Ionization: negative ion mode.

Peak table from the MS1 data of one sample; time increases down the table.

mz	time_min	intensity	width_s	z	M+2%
247.816	8.60	6.1e0	8	-	-
257.834	8.62	7.5e0	10	-	-
118.927	8.62	5.8e0	8	-	-
114.934	8.62	5.1e0	13	-	-
250.947	8.64	1.0e1	5	-	-
461.229	8.64	7.1e0	5	-	-
401.807	8.66	1.0e1	16	-	-
430.813	8.66	7.1e0	3	-	-
140.900	8.67	2.1e1	46	-	-
146.931	8.67	1.7e1	7	-	-
418.797	8.67	7.1e0	12	-	-
475.818	8.67	4.1e0	8	-	-
100.937	8.69	1.4e1	8	-	-
184.894	8.69	1.1e1	19	-	-
322.761	8.72	7.1e0	4	-	-
318.751	8.72	5.1e0	10	-	-
112.984	8.76	6.1e0	6	-	-
187.888	8.77	1.1e1	9	-	-
112.987	8.77	8.1e0	14	-	-
188.890	8.79	9.1e0	13	-	-
260.820	8.81	1.1e1	9	-	-
129.935	8.81	4.1e0	9	-	-
127.930	8.83	4.1e0	11	-	-
189.855	8.84	8.1e0	11	-	-
192.890	8.84	7.1e0	11	-	-
344.863	8.86	1.2e1	11	-	-
319.764	8.89	7.1e0	8	-	-
104.930	8.91	7.2e0	9	-	-
192.890	8.91	7.1e0	11	-	-
158.940	8.91	4.1e0	7	-	-
809.373	8.93	1.2e1	8	-	-
270.866	8.94	1.1e1	15	-	-
146.942	8.94	8.0e0	12	-	-
306.785	8.96	9.1e0	10	-	-
154.943	8.96	6.1e0	12	-	-
362.743	9.00	5.3e0	9	-	-
117.933	9.03	1.6e1	13	-	-
529.064	9.05	1.9e1	8	-	-
782.965	9.05	1.8e1	9	-	-
678.024	9.05	1.8e1	8	-	-
631.983	9.05	1.7e1	6	-	-
117.929	9.05	1.6e1	7	-	-
174.867	9.05	1.5e1	11	-	-
633.009	9.06	2.2e1	9	-	-
142.899	9.06	1.5e1	12	-	-
316.875	9.06	5.1e0	7	-	-
125.927	9.06	3.0e0	10	-	-
636.015	9.08	1.5e1	11	-	-
248.941	9.08	1.4e1	11	-	-
706.959	9.08	6.1e0	8	-	-
461.232	9.10	7.1e0	9	-	-
127.930	9.11	5.1e0	11	-	-
187.891	9.13	1.0e1	10	-	-
401.801	9.13	7.2e0	14	-	-
142.896	9.15	1.3e1	10	-	-
174.861	9.15	1.3e1	11	-	-
305.782	9.15	1.0e1	7	-	-
220.830	9.15	7.1e0	7	-	-
308.790	9.15	5.6e0	12	-	-
222.161	9.18	1.2e1	5	-	-
129.929	9.18	5.1e0	8	-	-
178.895	9.18	3.0e0	7	-	-
100.934	9.20	2.2e1	21	-	-
307.859	9.22	4.1e0	6	-	-
262.822	9.23	1.2e1	10	-	-
250.946	9.23	1.1e1	8	-	-
305.860	9.23	3.0e0	7	-	-
562.752	9.25	4.1e0	7	-	-
300.878	9.25	4.1e0	8	-	-
216.834	9.28	8.1e0	6	-	-
296.800	9.30	8.1e0	12	-	-
148.903	9.32	1.5e1	14	-	-
112.987	9.32	1.0e1	16	-	-
429.798	9.32	7.0e0	6	-	-
229.186	9.34	8.1e0	9	-	-
216.843	9.35	1.0e1	8	-	-
114.933	9.35	9.1e0	5	-	-
101.932	9.35	7.1e0	7	-	-
304.791	9.37	1.0e1	9	-	-
118.925	9.39	7.1e0	12	-	-
250.947	9.42	1.4e1	9	-	-
270.870	9.42	1.2e1	9	-	-
246.935	9.42	1.1e1	11	-	-
340.864	9.42	1.0e1	16	-	-
488.805	9.42	5.1e0	9	-	-
344.866	9.44	1.8e1	18	-	-
102.937	9.44	1.4e1	14	-	-
190.891	9.44	1.0e1	5	-	-
262.821	9.45	1.5e1	9	-	-
316.871	9.45	7.1e0	9	-	-
234.871	9.45	5.1e0	6	-	-
316.774	9.45	4.1e0	8	-	-
146.934	9.47	1.1e1	11	-	-
270.865	9.49	1.6e1	10	-	-
174.866	9.49	1.6e1	12	-	-
342.852	9.52	1.3e1	11	-	-
186.889	9.52	8.1e0	10	-	-
364.740	9.52	3.0e0	7	-	-
184.890	9.54	8.1e0	11	-	-
129.938	9.56	6.1e0	7	-	-
305.853	9.56	4.1e0	12	-	-
767.558	9.56	3.0e0	11	-	-
344.855	9.57	1.6e1	14	-	-
429.795	9.57	7.1e0	10	-	-
114.937	9.59	1.3e1	15	-	-
184.895	9.59	1.0e1	13	-	-
145.900	9.61	1.9e1	31	-	-
117.928	9.61	1.7e1	10	-	-
261.826	9.61	6.1e0	14	-	-
145.895	9.62	8.1e0	11	-	-
296.862	9.64	3.0e0	6	-	-
320.770	9.68	7.1e0	17	-	-
143.901	9.71	1.6e1	5	-	-
238.875	9.71	5.1e0	6	-	-
102.937	9.73	1.2e1	10	-	-
187.888	9.73	1.0e1	24	-	-
101.931	9.73	4.1e0	16	-	-
148.902	9.74	1.7e1	8	-	-
140.901	9.74	1.7e1	8	-	-
176.860	9.76	1.1e1	8	-	-
146.937	9.76	9.1e0	8	-	-
103.918	9.76	4.1e0	13	-	-
142.897	9.78	1.7e1	14	-	-
137.010	9.79	1.9e1	32	-	-
190.895	9.79	1.1e1	10	-	-
270.859	9.81	1.0e1	17	-	-
142.901	9.83	1.3e1	12	-	-
302.796	9.83	1.1e1	13	-	-
104.932	9.83	5.8e0	6	-	-
117.929	9.85	1.7e1	20	-	-
344.872	9.85	1.3e1	14	-	-
264.826	9.85	6.4e0	9	-	-
129.937	9.85	6.1e0	17	-	-
100.934	9.88	2.0e1	32	-	-
250.940	9.90	1.2e1	9	-	-
184.893	9.90	8.1e0	11	-	-
319.770	9.90	7.1e0	14	-	-
218.827	9.90	7.1e0	23	-	-
276.807	9.93	3.0e0	10	-	-
243.817	9.95	6.1e0	8	-	-
263.818	9.96	5.1e0	9	-	-
390.796	9.96	5.1e0	10	-	-
100.935	9.98	2.0e1	13	-	-
136.891	10.02	7.1e0	9	-	-
102.935	10.03	1.2e1	10	-	-
457.789	10.03	7.1e0	17	-	-
264.822	10.03	6.1e0	10	-	-
246.943	10.05	1.0e1	6	-	-
316.872	10.05	7.6e0	5	-	-
146.899	10.07	2.4e1	17	-	-
190.887	10.07	1.2e1	11	-	-
140.899	10.10	1.8e1	19	-	-
148.900	10.10	1.1e1	26	-	-
101.937	10.10	8.1e0	10	-	-
187.888	10.12	9.1e0	13	-	-
146.937	10.13	1.4e1	11	-	-
184.896	10.13	9.1e0	13	-	-
368.977	10.13	6.1e0	9	-	-
246.937	10.15	4.7e0	4	-	-
143.899	10.17	1.7e1	27	-	-
112.986	10.19	1.2e1	28	-	-
144.926	10.22	1.1e1	9	-	-
158.895	10.24	2.4e1	12	-	-
248.939	10.25	6.1e0	9	-	-
187.889	10.25	5.5e0	6	-	-
144.931	10.27	9.1e0	6	-	-
247.938	10.27	5.1e0	6	-	-
305.792	10.29	1.5e1	7	-	-
542.733	10.29	9.1e0	6	-	-
217.827	10.29	7.1e0	9	-	-
118.930	10.30	1.1e1	11	-	-
244.822	10.30	3.0e0	6	-	-
190.890	10.32	1.2e1	11	-	-
143.898	10.34	1.3e1	7	-	-
304.796	10.36	8.1e0	10	-	-
418.803	10.37	8.1e0	12	-	-
176.859	10.37	8.1e0	14	-	-
242.880	10.37	4.1e0	10	-	-
249.159	10.41	1.2e1	15	-	-
114.933	10.41	6.1e0	4	-	-
144.923	10.42	1.7e1	12	-	-
176.863	10.42	8.7e0	12	-	-
229.178	10.44	4.1e0	9	-	-
142.902	10.46	7.6e0	7	-	-
102.932	10.46	7.5e0	12	-	-
265.146	10.46	6.1e0	5	-	-
339.204	10.47	9.1e0	7	-	-
143.901	10.53	1.8e1	17	-	-
158.893	10.54	2.4e1	22	-	-
148.901	10.54	1.3e1	8	-	-
140.903	10.56	1.4e1	9	-	-
192.933	10.56	5.1e0	8	-	-
243.196	10.59	5.1e0	10	-	-
344.865	10.61	2.0e1	16	-	-
127.930	10.61	5.1e0	18	-	-
190.892	10.63	1.3e1	5	-	-
154.952	10.63	5.1e0	15	-	-
234.872	10.64	5.1e0	12	-	-
194.910	10.64	4.1e0	8	-	-
140.899	10.66	1.2e1	7	-	-
